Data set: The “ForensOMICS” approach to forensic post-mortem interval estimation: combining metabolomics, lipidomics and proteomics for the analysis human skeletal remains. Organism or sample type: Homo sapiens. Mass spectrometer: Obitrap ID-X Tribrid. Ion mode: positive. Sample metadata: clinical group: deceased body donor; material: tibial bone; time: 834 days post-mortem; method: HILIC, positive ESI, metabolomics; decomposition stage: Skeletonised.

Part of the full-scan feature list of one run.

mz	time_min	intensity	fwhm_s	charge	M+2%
872.5396	2.67	3.1e5	4	1	-
370.7351	2.67	3.0e5	3	-	-
186.0754	2.67	2.8e5	9	-	-
414.7611	2.67	2.6e5	2	-	-
836.0846	2.67	2.0e5	2	-	-
857.5957	2.67	1.9e5	2	-	-
646.4672	2.67	1.7e5	6	-	-
300.2159	2.67	1.6e5	9	-	-
814.5734	2.67	1.6e5	2	-	-
436.7737	2.67	1.6e5	4	-	-
230.2470	2.67	1.6e5	3	-	-
143.0810	2.67	1.5e5	3	-	-
252.1312	2.67	1.5e5	7	-	-
809.9940	2.67	1.4e5	2	-	-
818.5069	2.67	1.4e5	3	2	-
756.5317	2.67	1.3e5	9	-	-
660.9840	2.67	1.3e5	14	-	-
141.1017	2.67	1.2e5	3	-	-
778.5454	2.67	1.2e5	2	-	-
684.5603	2.67	1.1e5	8	-	-
316.1856	2.67	1.1e5	7	-	-
597.7491	2.67	1.1e5	4	-	-
491.8744	2.67	1.0e5	3	-	-
578.4118	2.67	1.0e5	17	-	-
301.1861	2.67	9.6e4	5	-	-
474.2898	2.67	9.2e4	8	-	-
865.5934	2.67	9.0e4	2	-	-
583.4082	2.67	8.7e4	9	-	-
568.3988	2.67	8.3e4	3	-	-
549.0605	2.67	8.1e4	16	-	-
139.0861	2.67	7.9e4	10	-	-
267.2058	2.67	7.9e4	4	-	-
226.1179	2.67	7.3e4	4	-	-
552.4817	2.67	7.3e4	31	-	-
323.1686	2.67	7.1e4	3	-	-
773.6156	2.67	7.1e4	25	-	-
315.1653	2.67	7.0e4	8	-	-
337.1473	2.67	6.9e4	6	-	-
191.0809	2.67	6.4e4	3	-	-
282.2055	2.67	6.3e4	3	-	-
917.5693	2.67	6.1e4	4	-	-
342.2116	2.67	5.5e4	17	-	-
424.2185	2.68	1.7e5	6	-	-
811.4997	2.68	1.6e5	6	-	-
311.1681	2.68	1.6e5	3	-	-
301.2838	2.68	1.6e5	3	-	-
264.1949	2.68	1.5e5	4	-	-
340.2087	2.68	1.0e5	4	-	-
265.1151	2.68	7.0e4	2	-	-
248.0997	2.68	6.4e4	2	-	-
186.1482	2.68	6.3e4	2	-	-
187.1257	2.68	5.2e4	6	-	-
225.1226	2.69	2.7e5	5	-	-
648.3782	2.69	1.7e5	4	1	-
916.5656	2.70	2.4e5	6	-	-
960.5922	2.70	2.0e5	4	1	-
604.3520	2.70	2.0e5	5	-	-
242.1491	2.70	1.7e5	5	-	-
189.0518	2.70	9.3e4	2	-	-
328.1494	2.70	8.7e4	9	-	-
287.2069	2.70	7.3e4	2	-	-
692.4041	2.71	1.6e5	4	-	-
159.0759	2.71	1.3e5	4	-	-
516.3001	2.71	1.2e5	4	-	-
736.4303	2.71	1.1e5	3	1	-
110.0596	2.71	7.8e4	5	-	-
319.2217	2.71	6.4e4	3	-	-
208.0631	2.71	6.4e4	2	-	-
556.3550	2.72	3.5e5	4	-	-
211.0683	2.72	2.5e5	3	-	-
182.1897	2.72	2.0e5	3	-	-
144.0650	2.72	1.3e5	4	-	-
905.6934	2.72	1.2e5	15	-	-
239.1381	2.72	1.2e5	4	-	-
172.0599	2.72	1.1e5	2	-	-
798.4979	2.72	9.2e4	6	-	-
727.0230	2.72	8.8e4	24	-	-
582.3695	2.72	8.6e4	2	-	-
616.9577	2.72	8.5e4	19	-	-
636.7782	2.72	8.4e4	13	-	-
189.0863	2.72	7.3e4	3	-	-
524.4505	2.72	7.2e4	24	-	-
815.0750	2.72	7.0e4	4	-	-
309.1548	2.72	7.0e4	4	-	-
780.4569	2.72	6.6e4	4	-	-
139.1225	2.72	6.4e4	4	-	-
880.6131	2.72	6.1e4	25	-	-
195.0741	2.72	4.9e4	5	-	-
556.8563	2.73	7.9e4	4	-	-
123.0548	2.75	3.1e5	3	-	-
288.1432	2.75	2.1e5	4	-	-
212.1174	2.75	2.0e5	3	-	-
810.9977	2.75	2.0e5	6	-	-
349.2478	2.75	1.8e5	3	-	-
155.1537	2.75	1.5e5	3	-	-
330.1650	2.75	1.5e5	3	-	-
901.6227	2.75	1.2e5	10	2	-
286.1752	2.75	1.2e5	4	-	-
640.5340	2.75	1.1e5	27	-	-
183.1121	2.75	1.1e5	23	-	-
880.1110	2.75	1.1e5	8	-	-
255.1330	2.75	9.4e4	5	-	-
964.7109	2.75	8.8e4	25	1	-
298.1790	2.75	8.6e4	2	-	-
225.0861	2.75	8.3e4	4	-	-
203.1019	2.75	8.2e4	3	-	-
540.4450	2.75	8.0e4	9	-	-
215.1382	2.75	6.9e4	8	-	-
598.0839	2.75	6.6e4	3	-	-
298.2003	2.75	6.4e4	4	-	-
444.2802	2.75	6.1e4	9	-	-
524.3727	2.75	5.9e4	25	-	-
607.7616	2.75	5.9e4	20	-	-
666.4671	2.75	5.7e4	5	-	-
945.6483	2.75	5.4e4	6	-	-
442.2285	2.75	5.3e4	3	-	-
921.6891	2.75	5.3e4	6	-	-
464.4295	2.75	5.0e4	12	-	-
167.1173	2.75	4.9e4	3	-	-
257.1487	2.76	1.8e5	5	-	-
250.1792	2.76	1.8e5	3	-	-
298.1388	2.76	1.1e5	12	-	-
398.2026	2.76	1.1e5	4	-	-
272.2574	2.76	9.9e4	4	-	-
318.9493	2.76	8.4e4	3	-	-
166.1220	2.76	7.4e4	4	-	-
680.4771	2.76	7.2e4	27	-	-
246.2418	2.76	7.0e4	3	-	-
469.3597	2.76	6.9e4	35	-	-
185.1277	2.76	5.9e4	6	-	-
199.1070	2.77	1.9e5	6	-	-
227.1382	2.77	1.8e5	6	-	-
803.9897	2.77	1.7e5	5	2	-
120.0802	2.77	1.3e5	4	-	-
170.9692	2.77	1.1e5	5	-	-
320.1594	2.77	9.8e4	2	-	-
272.1231	2.77	7.7e4	6	-	-
355.2582	2.77	7.3e4	4	-	-
196.1072	2.77	7.3e4	4	-	-
274.1175	2.77	7.2e4	2	-	-
150.1271	2.77	6.4e4	5	-	-
103.0862	2.77	6.2e4	12	-	-
213.0860	2.77	5.6e4	3	-	-
233.0910	2.77	5.1e4	2	-	-
173.0914	2.78	2.8e5	4	-	-
252.1584	2.78	1.1e5	4	-	-
216.1335	2.78	7.7e4	9	-	-
795.9786	2.78	6.1e4	6	-	-
812.5028	2.79	3.2e5	6	2	-
173.4607	2.79	2.4e5	4	-	-
272.0996	2.79	1.0e5	4	-	-
404.2897	2.79	7.1e4	2	-	-
367.2687	2.79	6.7e4	25	-	-
129.1017	2.79	6.6e4	12	-	-
230.1125	2.79	6.0e4	2	-	-
793.4796	2.79	5.4e4	6	-	-
227.1746	2.80	2.3e5	5	-	-
449.6230	2.80	1.5e5	5	3	-
427.3886	2.80	1.3e5	4	-	-
279.1306	2.80	7.5e4	7	-	-
200.1022	2.80	5.7e4	5	-	-
242.1126	2.81	2.0e5	9	-	-
197.0914	2.81	1.4e5	8	-	-
458.6228	2.81	1.2e5	5	3	-
290.2063	2.81	1.1e5	5	-	-
167.1060	2.81	1.0e5	5	-	-
357.1759	2.81	8.1e4	6	-	-
208.1073	2.81	6.4e4	3	-	-
287.1704	2.81	6.3e4	2	-	-
183.0757	2.81	6.1e4	4	-	-
264.0945	2.82	2.1e5	5	-	-
242.1490	2.82	1.5e5	5	-	-
303.2016	2.82	1.4e5	5	-	-
473.2977	2.82	1.3e5	5	-	-
488.3072	2.82	1.0e5	10	-	-
298.1851	2.82	8.1e4	13	-	-
180.1012	2.82	7.9e4	3	-	-
379.1583	2.82	7.4e4	6	-	-
413.2386	2.82	7.1e4	6	-	-
240.1334	2.82	6.3e4	14	-	-
181.0965	2.82	5.7e4	6	-	-
251.0994	2.82	5.7e4	3	-	-
815.0752	2.82	5.5e4	2	-	-
310.1749	2.82	5.4e4	3	-	-
116.0701	2.83	1.1e5	9	-	-
689.9081	2.83	6.1e4	5	-	-
479.9765	2.84	1.9e5	4	-	-
250.1154	2.85	2.4e5	3	-	-
211.1070	2.85	1.6e5	9	-	-
121.0419	2.85	1.6e5	4	-	-
473.6325	2.85	1.4e5	7	-	-
170.1031	2.85	1.0e5	3	-	-
805.4945	2.85	9.6e4	7	-	-
254.1491	2.85	7.3e4	5	-	-
184.9849	2.85	7.1e4	22	-	-
711.4485	2.85	6.8e4	3	-	-
122.0361	2.85	6.2e4	2	-	-
668.9808	2.85	5.3e4	7	-	-
412.2186	2.85	5.3e4	3	-	-
210.1230	2.86	1.7e5	5	-	-
